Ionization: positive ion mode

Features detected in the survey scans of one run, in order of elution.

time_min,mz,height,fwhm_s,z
15.44,593.536,3.0e1,3,-
15.44,494.772,1.9e1,6,-
15.44,229.138,1.3e1,3,-
15.45,383.254,6.8e1,5,-
15.45,648.597,4.5e1,11,-
15.45,145.957,4.1e1,11,-
15.45,572.479,3.2e1,8,-
15.45,567.518,3.1e1,3,-
15.45,337.264,2.8e1,6,-
15.46,568.527,4.5e1,5,-
15.46,662.603,4.3e1,10,-
15.46,551.490,3.4e1,14,-
15.46,531.238,3.3e1,8,-
15.47,554.522,5.5e1,10,-
15.47,608.557,5.5e1,5,-
15.47,636.590,4.7e1,5,-
15.47,537.475,3.8e1,5,-
15.47,520.447,3.3e1,3,-
15.47,553.508,2.9e1,3,-
15.47,539.498,2.7e1,5,-
15.47,716.646,1.9e1,6,-
15.47,124.969,1.7e1,9,-
15.47,186.977,5.6e1,12,-
15.47,646.571,4.3e1,3,-
15.47,676.616,3.6e1,6,-
15.47,146.981,3.1e1,5,-
15.47,539.508,2.6e1,4,-
15.47,661.581,2.3e1,7,-
15.47,515.320,2.1e1,5,-
15.48,482.436,3.2e1,5,-
15.48,498.474,2.8e1,6,-
15.48,586.488,2.7e1,3,1
15.48,702.629,2.2e1,4,-
15.48,505.219,2.0e1,9,-
15.48,500.476,2.0e1,4,-
15.48,696.593,1.3e1,5,-
15.49,182.959,4.8e1,5,-
15.49,494.428,3.5e1,4,-
15.49,142.990,3.2e1,6,-
15.49,675.608,2.2e1,4,-
15.50,334.299,6.1e1,6,-
15.50,622.587,5.3e1,3,-
15.50,602.523,5.0e1,3,-
15.50,510.468,4.8e1,7,-
15.50,577.503,3.7e1,13,-
15.50,496.448,3.5e1,8,-
15.50,101.013,2.6e1,16,-
15.50,337.257,2.4e1,5,-
15.50,625.591,2.2e1,4,-
15.50,706.663,2.0e1,6,-
15.51,581.549,3.9e1,4,-
15.51,628.526,2.9e1,7,-
15.51,690.629,2.5e1,4,1
15.51,700.609,2.4e1,2,-
15.51,457.298,1.9e1,3,-
15.51,100.966,1.8e1,4,-
15.52,553.500,3.6e1,9,-
15.52,498.463,3.3e1,5,-
15.52,605.537,3.0e1,5,-
15.52,783.489,2.5e1,6,-
15.52,712.622,1.6e1,5,-
15.53,580.531,6.7e1,12,-
15.53,182.963,6.3e1,12,-
15.53,579.526,4.7e1,4,-
15.53,660.589,3.2e1,3,-
15.53,245.874,3.0e1,5,-
15.53,470.438,2.2e1,5,-
15.53,428.270,1.2e1,5,-
15.53,223.983,4.5e1,8,-
15.53,650.614,4.3e1,3,-
15.53,520.448,3.7e1,8,-
15.53,593.535,3.6e1,3,-
15.53,506.435,3.1e1,15,-
15.53,623.583,2.8e1,4,-
15.54,566.526,7.3e1,11,-
15.54,670.584,2.2e1,4,-
15.55,524.479,6.4e1,9,-
15.55,144.984,5.6e1,7,-
15.55,526.497,5.0e1,25,-
15.55,632.555,4.9e1,7,1
15.55,621.568,3.6e1,9,-
15.55,658.571,3.3e1,15,-
15.55,532.446,2.8e1,18,-
15.55,677.624,2.5e1,4,-
15.55,541.507,2.3e1,6,-
15.55,558.470,2.2e1,4,-
15.55,661.392,1.4e1,4,-
15.56,550.488,7.4e1,20,-
15.56,538.497,6.8e1,4,-
15.56,548.483,5.7e1,11,-
15.56,624.583,4.4e1,6,-
15.56,537.485,3.3e1,4,-
15.56,603.515,2.8e1,6,-
15.56,628.539,2.7e1,3,-
15.56,521.456,2.6e1,4,-
15.56,284.901,2.5e1,8,-
15.56,569.537,2.1e1,5,-
15.56,102.132,1.7e1,13,-
15.57,636.585,5.7e1,5,-
15.57,496.455,3.3e1,9,-
15.57,539.511,2.9e1,4,-
15.57,530.435,2.1e1,4,-
15.57,716.644,2.1e1,5,-
15.57,499.456,1.7e1,3,-
15.57,673.571,1.6e1,5,-
15.58,582.553,5.0e1,15,-
15.58,553.511,4.2e1,12,-
15.58,664.617,3.9e1,3,-
15.58,704.646,2.8e1,3,-
15.58,453.752,1.8e1,7,-
15.58,705.416,1.5e1,3,-
15.58,732.654,1.3e1,5,-
15.58,593.237,3.6e1,4,-
15.58,114.017,1.9e1,5,-
15.58,640.643,1.2e1,4,-
15.59,646.575,5.1e1,8,-
15.59,572.469,3.8e1,4,-
15.59,607.548,3.1e1,16,-
15.59,482.435,2.5e1,5,-
15.59,670.564,2.0e1,5,-
15.60,522.471,4.9e1,9,-
15.60,338.322,4.9e1,3,-
15.60,630.544,4.7e1,12,-
15.60,471.218,3.5e1,8,-
15.60,142.991,3.2e1,5,-
15.60,138.980,2.2e1,11,-
15.61,692.643,3.2e1,7,-
15.61,273.156,2.3e1,6,-
15.61,468.413,1.8e1,5,-
15.62,567.526,4.9e1,7,-
15.62,600.504,3.7e1,5,-
15.62,586.491,3.5e1,6,-
15.62,537.482,3.0e1,4,-
15.62,672.584,2.9e1,4,-
15.62,531.225,2.6e1,9,-
15.62,597.564,2.3e1,7,-
15.62,928.154,1.5e1,6,-
15.62,529.218,1.5e1,6,-
15.62,633.354,1.3e1,6,-
15.63,141.986,7.0e1,7,-
15.63,620.572,6.2e1,6,-
15.63,633.563,3.0e1,7,-
15.63,686.594,2.9e1,12,-
15.63,696.615,1.7e1,4,-
15.64,581.535,4.3e1,3,-
15.64,533.454,2.2e1,10,-
15.64,655.559,1.7e1,5,-
15.64,574.489,5.3e1,9,-
15.64,676.605,3.5e1,5,-
15.64,661.586,2.6e1,3,-
15.64,117.967,1.6e1,4,-
15.65,622.580,7.5e1,8,-
15.65,606.554,6.7e1,10,-
15.65,140.996,6.3e1,10,-
15.65,609.560,3.6e1,5,-
15.65,494.437,3.6e1,10,-
15.65,639.610,2.2e1,4,-
15.65,641.532,2.0e1,5,-
15.65,587.490,2.0e1,5,-
15.65,765.396,1.8e1,3,-
15.66,141.982,7.6e1,12,-
15.66,594.544,7.2e1,18,-
15.66,554.525,6.9e1,15,-
15.66,608.571,6.7e1,6,-
15.66,616.526,5.4e1,7,-
15.66,658.579,4.4e1,3,-
15.66,145.957,3.8e1,8,-
15.66,560.461,3.7e1,6,-
15.66,665.628,2.2e1,4,-
15.66,511.463,1.9e1,4,-
15.66,740.637,1.6e1,5,-
15.66,707.644,1.3e1,6,-
15.67,338.327,5.7e1,5,-
15.67,604.529,5.6e1,10,-
15.67,406.306,5.5e1,7,-
15.67,691.636,2.9e1,2,-
15.67,575.482,2.6e1,7,-
15.67,732.669,2.0e1,4,-
15.67,653.624,1.7e1,6,-
15.67,110.023,1.4e1,10,-
15.68,562.491,6.9e1,49,-
15.68,548.473,6.3e1,6,-
15.68,632.564,5.4e1,16,-
15.68,652.601,4.7e1,3,-
15.68,644.559,3.8e1,6,-
15.69,782.492,5.5e1,4,-
15.69,186.980,4.3e1,9,-
15.69,619.541,3.9e1,3,-
15.69,541.523,2.0e1,5,-
15.69,540.507,5.5e1,11,-
15.69,574.484,5.3e1,7,-
15.69,551.487,3.7e1,4,-
15.69,569.554,3.3e1,7,-
15.69,115.972,2.9e1,3,-
15.69,223.981,2.9e1,6,-
15.69,804.481,2.2e1,7,-
15.69,156.990,1.5e1,9,-
15.69,863.438,1.5e1,4,-
15.69,529.518,1.3e1,4,-
15.70,648.595,6.1e1,5,-
